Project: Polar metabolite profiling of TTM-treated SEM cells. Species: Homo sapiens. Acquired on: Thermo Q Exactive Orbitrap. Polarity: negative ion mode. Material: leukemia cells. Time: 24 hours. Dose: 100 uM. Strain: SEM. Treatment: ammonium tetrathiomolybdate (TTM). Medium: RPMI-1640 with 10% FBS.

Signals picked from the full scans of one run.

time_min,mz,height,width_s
11.00,279.035,7.2e6,19
11.02,104.035,3.6e6,13
11.04,273.024,1.2e7,14
11.04,309.046,7.6e6,16
11.04,275.040,5.9e6,20
11.04,176.020,4.5e6,14
11.10,221.030,5.1e6,22
11.12,94.980,1.1e7,52
11.14,163.024,2.2e7,10
11.17,249.025,5.6e6,19
11.19,341.072,6.4e6,13
11.19,182.009,6.3e6,14
11.19,305.051,4.9e6,30
11.25,153.996,1.3e7,5
11.25,263.021,8.6e6,15
11.25,304.995,5.7e6,13
11.29,118.998,3.7e8,9
11.29,335.006,8.5e7,14
11.29,334.010,2.1e7,14
11.29,75.009,1.7e7,19
11.31,246.990,2.1e8,10
11.31,245.993,4.9e7,12
11.31,280.960,6.7e6,14
11.31,203.000,6.2e6,10
11.31,358.937,5.5e6,13
11.31,159.010,3.9e6,9
11.39,105.019,9.8e6,7
11.39,149.009,7.9e6,17
11.39,72.993,7.3e6,16
11.39,121.002,4.0e6,17
11.43,291.016,3.9e6,21
11.48,88.988,1.6e7,4
11.48,335.042,8.5e6,15
11.48,303.035,4.9e6,13
11.54,337.021,2.0e7,8
11.54,425.037,7.3e6,8
11.54,279.035,6.4e6,13
11.54,336.025,4.9e6,8
11.54,427.053,4.0e6,14
11.56,304.995,9.7e6,12
11.58,165.040,6.1e7,12
11.60,209.030,3.7e7,20
11.60,179.019,8.1e6,25
11.64,307.011,4.3e7,15
11.64,306.014,1.1e7,14
11.66,220.939,7.7e7,19
11.66,298.916,4.2e7,14
11.66,277.000,7.7e6,14
11.66,233.010,6.3e6,15
11.66,299.915,3.8e6,14
11.68,88.988,3.9e8,5
11.68,148.954,1.8e7,19
11.68,204.979,6.0e6,14
11.68,132.995,4.6e6,15
11.72,88.988,2.8e8,5
11.74,135.030,2.4e7,7
11.82,88.988,3.0e8,12
11.84,115.003,5.2e6,5
11.85,135.030,1.9e7,33
11.85,219.014,1.2e7,20
11.85,210.972,3.8e6,27
11.85,205.035,3.6e6,41
11.87,191.019,5.2e7,15
11.87,276.036,4.2e6,15
11.93,232.046,1.1e7,15
11.97,105.019,4.3e6,141
12.01,272.040,3.6e6,14
12.07,248.041,3.9e7,16
12.07,204.051,1.9e7,15
12.11,221.030,2.4e7,15
12.13,153.996,1.7e7,43
12.25,175.024,4.7e6,20
12.27,249.025,1.3e7,13
12.42,319.030,3.4e7,13
12.46,197.986,6.6e7,27
12.46,153.997,3.9e7,28
12.46,133.014,7.4e6,13
12.46,123.999,4.5e6,26
12.48,106.996,7.2e6,26
12.56,203.019,6.0e6,15
12.58,117.019,8.7e6,14
12.62,307.030,2.3e7,15
12.62,129.019,5.4e6,18
12.64,201.004,3.6e6,14
12.74,349.041,1.0e7,15
12.82,337.041,1.8e7,18
12.82,94.980,1.2e7,163
12.84,189.004,3.9e7,14
12.95,197.009,5.2e6,17
12.99,116.983,6.8e6,26
13.07,135.030,1.5e7,67
13.09,307.030,1.7e7,30
13.13,231.014,1.7e7,17
13.13,159.030,1.2e7,15
13.21,277.019,1.9e7,14
13.21,163.024,4.3e6,34
13.61,320.062,6.6e6,14
13.76,157.014,3.6e6,14
14.47,194.905,7.2e6,72
14.65,88.988,5.3e6,6
14.67,135.030,9.5e6,56
14.71,172.958,4.7e6,77
14.81,135.030,1.2e7,8
14.81,88.988,6.7e6,5
14.85,172.957,5.1e6,6
14.97,135.030,1.2e7,17
14.97,88.988,8.1e6,5
14.99,259.009,3.7e6,15
15.11,172.958,5.6e6,15
15.11,271.009,3.8e6,19
15.36,410.959,3.8e6,24
15.38,135.030,9.8e6,21
15.48,172.957,5.6e6,7
15.78,172.958,5.8e6,11
15.84,172.957,5.0e6,5
16.00,135.030,1.5e7,13
16.00,88.988,9.7e6,5
16.00,279.052,4.9e6,5
16.33,88.988,6.8e6,5
16.47,94.980,1.1e7,16
16.47,172.958,6.6e6,39
16.47,153.996,3.8e6,5
16.65,94.981,9.3e6,8
16.75,88.988,4.5e6,4
16.81,94.980,1.2e7,16
16.81,172.958,7.7e6,13
16.99,172.958,7.6e6,17
17.05,94.980,1.1e7,17
17.25,172.958,6.9e6,10
17.27,135.030,7.0e6,8
17.45,94.980,1.1e7,16
17.45,172.958,7.7e6,17
17.53,135.030,9.5e6,19
17.65,94.980,1.1e7,17
17.67,172.958,7.7e6,13
17.73,135.030,1.0e7,31
17.95,94.980,1.1e7,12
17.95,172.958,7.6e6,13
18.15,94.980,1.1e7,24
18.19,162.960,4.1e6,8
18.29,166.957,8.1e6,5
18.31,162.960,5.7e7,5
18.46,204.970,3.8e6,29
18.48,277.924,8.1e6,23
18.48,171.960,7.1e6,17
18.48,401.870,4.5e6,23
18.50,122.967,5.1e7,29
18.50,256.926,4.3e6,26
18.52,188.939,5.1e7,26
18.52,100.985,4.6e7,26
18.52,166.957,3.0e7,30
18.52,184.967,1.2e7,32
18.52,140.978,1.0e7,29
18.52,80.012,9.4e6,15
18.52,206.949,7.6e6,29
18.52,144.975,7.2e6,35
18.52,96.988,4.2e6,30
18.52,190.954,4.2e6,29
18.52,272.921,3.7e6,26
18.52,229.934,3.7e6,26
18.54,559.814,4.2e6,17
18.55,400.867,8.9e7,23
18.55,718.762,7.0e6,21
18.57,294.903,6.9e7,25
18.57,824.726,9.7e6,20
18.57,312.913,7.7e6,24
18.57,145.983,4.4e6,29
18.59,162.960,1.6e8,26
18.59,228.931,1.5e8,26
18.59,334.895,9.1e7,24
18.59,506.831,2.1e7,22
18.59,367.881,2.0e7,21
18.61,268.923,4.8e7,25
18.61,440.859,3.8e7,23
18.61,347.885,2.2e7,21
18.61,612.797,1.8e7,21
18.61,546.823,1.3e7,22
18.61,202.952,5.6e6,25
18.61,930.690,5.1e6,18
18.61,343.896,4.6e6,23
18.61,269.957,4.4e6,26
18.67,197.986,1.1e7,6
18.67,153.996,9.4e6,24
18.67,135.030,4.5e6,13
18.71,80.012,6.0e6,8
18.75,94.980,9.3e6,57
18.94,100.985,2.3e7,23
19.00,310.877,5.0e6,23
19.06,244.905,7.3e6,22
19.11,204.913,7.7e6,22
19.11,178.934,5.1e6,22
19.13,116.959,4.6e6,26
